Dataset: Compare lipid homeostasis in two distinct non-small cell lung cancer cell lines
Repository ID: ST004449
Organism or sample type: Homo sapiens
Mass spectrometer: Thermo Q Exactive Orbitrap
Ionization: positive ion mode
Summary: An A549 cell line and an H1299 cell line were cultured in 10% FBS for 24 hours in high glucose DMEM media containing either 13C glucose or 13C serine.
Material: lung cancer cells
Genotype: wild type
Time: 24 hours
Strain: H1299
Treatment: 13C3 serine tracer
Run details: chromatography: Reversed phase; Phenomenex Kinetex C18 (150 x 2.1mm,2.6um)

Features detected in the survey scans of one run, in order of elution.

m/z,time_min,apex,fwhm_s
784.657,14.10,3.1e5,6
974.742,14.10,3.0e5,8
840.588,14.10,2.4e5,6
834.636,14.10,2.3e5,7
579.535,14.10,2.3e5,17
531.462,14.10,2.1e5,16
650.636,14.10,1.8e5,7
1538.150,14.11,2.2e5,7
561.488,14.11,2.0e5,7
930.921,14.11,1.7e5,12
957.867,14.11,1.4e5,4
624.236,14.11,1.1e6,5
1504.112,14.11,5.4e5,4
731.568,14.11,2.7e5,7
926.907,14.11,1.9e5,11
1565.171,14.11,1.7e5,9
1574.211,14.11,1.5e5,6
593.598,14.11,1.5e5,18
797.742,14.12,2.7e5,20
1237.988,14.12,2.5e5,13
1528.112,14.12,2.5e5,7
1117.981,14.12,2.4e5,7
649.632,14.12,1.9e5,6
740.677,14.12,1.8e5,12
1499.164,14.12,1.5e5,4
890.654,14.13,6.6e5,9
611.540,14.13,5.4e5,6
767.632,14.13,5.1e5,6
766.613,14.13,3.8e5,7
1514.152,14.13,3.6e5,4
1530.128,14.13,3.1e5,4
790.514,14.13,2.4e5,5
939.667,14.14,5.9e5,7
1505.116,14.14,4.7e5,5
807.635,14.14,2.7e5,7
702.214,14.14,1.8e5,2
714.588,14.14,1.6e5,6
822.538,14.14,1.4e5,4
541.483,14.15,3.7e5,5
1540.167,14.15,2.6e5,9
866.588,14.15,1.6e5,5
563.589,14.15,1.6e5,4
816.691,14.16,1.0e6,6
816.588,14.16,9.9e5,6
802.576,14.16,9.0e5,5
563.465,14.16,5.1e5,6
1524.194,14.16,2.9e5,5
868.605,14.16,2.3e5,14
1535.221,14.16,2.1e5,4
988.729,14.16,2.1e5,4
895.622,14.16,1.9e5,5
608.609,14.16,1.7e5,4
738.543,14.16,1.6e5,5
872.637,14.17,1.5e6,13
621.592,14.17,1.1e6,5
847.625,14.17,1.0e6,12
938.664,14.17,8.6e5,7
598.604,14.17,8.0e5,5
842.604,14.17,6.9e5,6
793.703,14.17,6.3e5,6
937.944,14.17,3.7e5,9
939.950,14.17,2.9e5,5
869.606,14.17,2.3e5,13
941.957,14.17,2.2e5,6
1556.200,14.17,2.0e5,4
1278.959,14.17,1.7e5,10
1542.178,14.17,1.7e5,6
784.622,14.17,9.0e5,7
580.593,14.17,8.6e5,6
698.369,14.17,3.4e5,5
897.631,14.17,2.4e5,10
910.630,14.17,2.1e5,6
1498.122,14.17,1.9e5,5
1238.988,14.17,1.8e5,6
1582.216,14.17,1.8e5,5
515.413,14.18,1.3e6,6
783.654,14.18,3.8e5,9
911.856,14.18,2.1e5,10
796.738,14.19,5.3e5,6
662.618,14.19,2.4e5,12
1154.856,14.19,2.3e5,12
894.620,14.19,2.1e5,8
1541.172,14.19,2.0e5,7
697.366,14.20,1.1e6,5
532.439,14.20,9.3e5,5
609.593,14.20,4.6e5,4
882.761,14.20,2.4e5,5
940.670,14.20,2.2e5,6
927.821,14.20,1.7e5,16
876.650,14.21,1.5e6,16
739.570,14.21,7.7e5,5
1550.210,14.21,5.1e5,7
551.551,14.22,8.3e5,5
1492.133,14.22,7.9e5,5
784.527,14.22,2.8e5,4
807.600,14.22,2.7e5,4
1514.116,14.22,2.6e5,3
743.623,14.22,2.2e5,7
757.587,14.22,1.8e5,4
916.873,14.22,1.6e5,12
537.524,14.23,1.4e6,5
1626.242,14.23,6.0e5,6
606.542,14.23,2.6e5,3
1086.324,14.23,2.4e5,7
628.602,14.23,1.7e5,4
1538.193,14.24,5.0e5,5
1584.234,14.24,4.2e5,7
791.658,14.24,3.9e5,7
1559.174,14.24,3.2e5,8
1560.233,14.24,3.0e5,5
1087.324,14.24,2.6e5,4
1524.137,14.24,2.5e5,9
1548.195,14.24,1.8e5,4
844.621,14.24,1.1e6,8
877.652,14.24,8.2e5,10
1566.184,14.24,3.4e5,5
894.781,14.24,2.6e5,9
1574.213,14.24,2.3e5,9
1608.231,14.24,2.1e5,6
1610.247,14.25,7.3e5,6
1552.218,14.25,2.8e5,6
749.615,14.25,2.7e5,4
647.572,14.25,2.5e5,5
1569.201,14.25,1.7e5,5
1534.179,14.26,1.3e6,6
827.576,14.26,5.6e5,9
655.566,14.26,4.3e5,4
792.661,14.26,2.3e5,10
691.599,14.26,1.5e5,5
716.559,14.27,1.3e6,8
743.474,14.27,8.3e5,5
567.498,14.27,8.1e5,7
818.567,14.27,6.6e5,6
605.520,14.27,5.0e5,3
893.778,14.27,4.6e5,8
1598.208,14.27,4.5e5,5
1204.905,14.27,2.6e5,5
1586.199,14.27,2.0e5,4
1561.197,14.27,1.7e5,7
734.469,14.27,1.6e5,5
845.624,14.28,6.4e5,9
1556.159,14.28,4.5e5,5
846.667,14.28,4.4e5,7
512.198,14.28,3.8e5,6
1584.191,14.28,2.4e5,6
754.465,14.28,2.3e5,6
800.107,14.29,3.4e5,5
808.092,14.29,2.9e5,5
604.603,14.29,1.9e5,6
589.480,14.30,9.0e5,6
819.570,14.30,4.8e5,5
1653.262,14.30,4.7e5,5
892.601,14.30,4.1e5,7
655.566,14.30,2.2e5,6
1549.197,14.30,2.0e5,7
734.971,14.30,1.9e5,3
826.572,14.31,1.1e6,9
811.099,14.31,6.2e5,5
1295.366,14.31,4.7e5,6
1294.365,14.31,3.6e5,5
514.286,14.31,3.5e5,17
631.566,14.31,2.8e5,7
1205.408,14.31,2.3e5,5
1562.204,14.31,2.2e5,6
832.585,14.31,1.6e5,17
928.709,14.31,4.0e5,7
968.701,14.31,3.0e5,6
929.917,14.31,2.6e5,19
1138.810,14.31,2.3e5,5
1137.805,14.31,2.0e5,5
679.588,14.31,1.6e5,3
1652.258,14.32,4.5e5,6
776.599,14.32,3.0e5,5
847.670,14.32,2.1e5,10
1602.243,14.33,1.2e6,6
833.650,14.33,5.0e5,12
1122.789,14.33,4.6e5,5
581.550,14.33,3.7e5,5
716.634,14.33,3.2e5,19
807.609,14.33,2.9e5,3
563.540,14.33,2.6e5,4
1298.364,14.33,2.3e5,4
752.640,14.33,2.3e5,7
650.608,14.33,2.1e5,5
893.605,14.33,2.0e5,5
868.661,14.33,1.9e5,17
872.685,14.33,1.8e5,8
630.618,14.34,7.5e5,6
930.921,14.34,2.3e5,21
589.418,14.34,2.0e5,8
765.538,14.34,1.7e5,14
765.586,14.34,1.6e5,5
661.440,14.35,1.3e6,6
794.568,14.35,9.1e5,8
830.699,14.35,6.4e5,5
1628.257,14.35,5.3e5,5
1339.886,14.35,4.2e5,5
824.107,14.35,3.8e5,6
649.632,14.35,3.5e5,6
820.585,14.35,2.7e5,4
